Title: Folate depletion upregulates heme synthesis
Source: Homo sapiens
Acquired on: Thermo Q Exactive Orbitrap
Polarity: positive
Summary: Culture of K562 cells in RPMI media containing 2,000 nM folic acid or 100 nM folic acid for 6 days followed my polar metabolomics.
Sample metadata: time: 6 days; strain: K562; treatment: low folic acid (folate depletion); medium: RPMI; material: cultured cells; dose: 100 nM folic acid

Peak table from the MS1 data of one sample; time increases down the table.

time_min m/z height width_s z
19.52 356.856 4.4e5 11 -
19.52 396.849 3.4e5 9 -
19.52 184.920 3.1e5 11 -
19.52 78.956 2.4e5 9 -
19.52 478.795 1.6e5 9 -
19.52 119.086 1.3e5 98 -
19.55 266.866 4.2e5 11 -
19.55 306.858 3.3e5 9 -
19.55 372.830 2.5e5 9 -
19.59 200.894 3.3e5 15 -
19.59 322.832 3.0e5 11 -
19.59 388.804 1.7e5 9 -
19.63 96.928 2.7e5 7 -
19.63 404.778 1.5e5 11 -
19.63 542.691 1.2e5 9 -
19.63 460.745 1.1e5 9 -
19.66 420.752 2.3e5 22 -
19.66 382.796 1.1e5 20 -
19.74 216.868 9.2e5 20 -
19.74 354.780 5.9e5 20 -
19.74 332.162 5.3e5 61 1
19.74 343.145 5.0e5 37 2
19.74 218.866 2.0e5 20 -
19.74 498.727 1.4e5 28 -
19.74 492.693 1.2e5 28 -
19.74 161.905 1.0e5 22 -
19.77 232.842 1.3e6 18 -
19.77 370.754 7.5e5 20 -
19.77 234.840 3.9e5 18 -
19.77 376.788 3.9e5 18 -
19.77 414.744 3.9e5 20 -
19.77 372.752 3.2e5 20 -
19.77 452.700 2.9e5 15 -
19.77 436.726 2.6e5 24 -
19.77 514.701 2.0e5 22 -
19.77 576.701 1.9e5 20 -
19.77 416.742 1.9e5 20 -
19.77 278.830 1.8e5 18 -
19.77 476.745 1.7e5 20 -
19.77 723.238 1.7e5 31 1
19.77 552.657 1.4e5 20 -
19.77 454.698 1.2e5 20 -
19.77 536.683 1.2e5 28 -
19.77 574.638 1.2e5 28 -
19.77 614.656 1.2e5 20 -
19.77 438.724 1.2e5 24 -
19.77 560.727 1.2e5 31 -
19.77 638.701 1.1e5 20 -
19.77 590.612 1.0e5 20 -
19.77 516.699 9.9e4 22 -
19.77 578.699 9.8e4 20 -
19.81 96.928 1.0e6 20 -
19.81 276.832 5.9e5 18 -
19.81 180.872 4.4e5 18 -
19.81 243.981 4.1e5 39 -
19.81 398.770 2.4e5 20 -
19.81 356.778 2.2e5 20 -
19.81 176.868 2.0e5 18 -
19.81 260.858 1.5e5 18 -
19.81 378.786 1.4e5 18 -
19.81 194.877 1.3e5 26 -
19.81 318.783 1.3e5 18 -
19.81 676.655 1.2e5 22 -
19.85 162.900 1.5e6 22 -
19.85 282.840 1.0e6 22 -
19.85 338.806 4.3e5 22 -
19.85 138.920 2.4e5 22 -
19.85 284.838 2.1e5 22 -
19.85 277.095 1.7e5 42 1
19.85 340.804 1.3e5 22 -
19.85 482.752 9.9e4 20 -
19.92 252.049 1.4e5 53 -
19.96 198.923 1.5e5 44 -
19.99 232.041 1.1e5 39 -
20.14 143.040 2.9e5 50 -
20.28 322.832 1.5e5 20 -
20.32 128.954 2.9e5 9 -
20.36 266.866 2.0e5 22 -
20.39 144.928 1.1e6 31 -
20.39 250.892 2.1e5 26 -
20.39 290.884 2.0e5 9 -
20.39 306.858 1.7e5 17 -
20.39 356.856 1.0e5 9 -
20.39 372.830 1.0e5 13 -
20.43 119.086 1.3e5 28 -
20.58 74.097 6.6e5 37 -
20.61 143.040 4.0e5 33 -
20.72 128.954 8.1e5 20 -
20.72 119.086 1.2e5 11 -
20.87 143.040 3.9e5 11 -
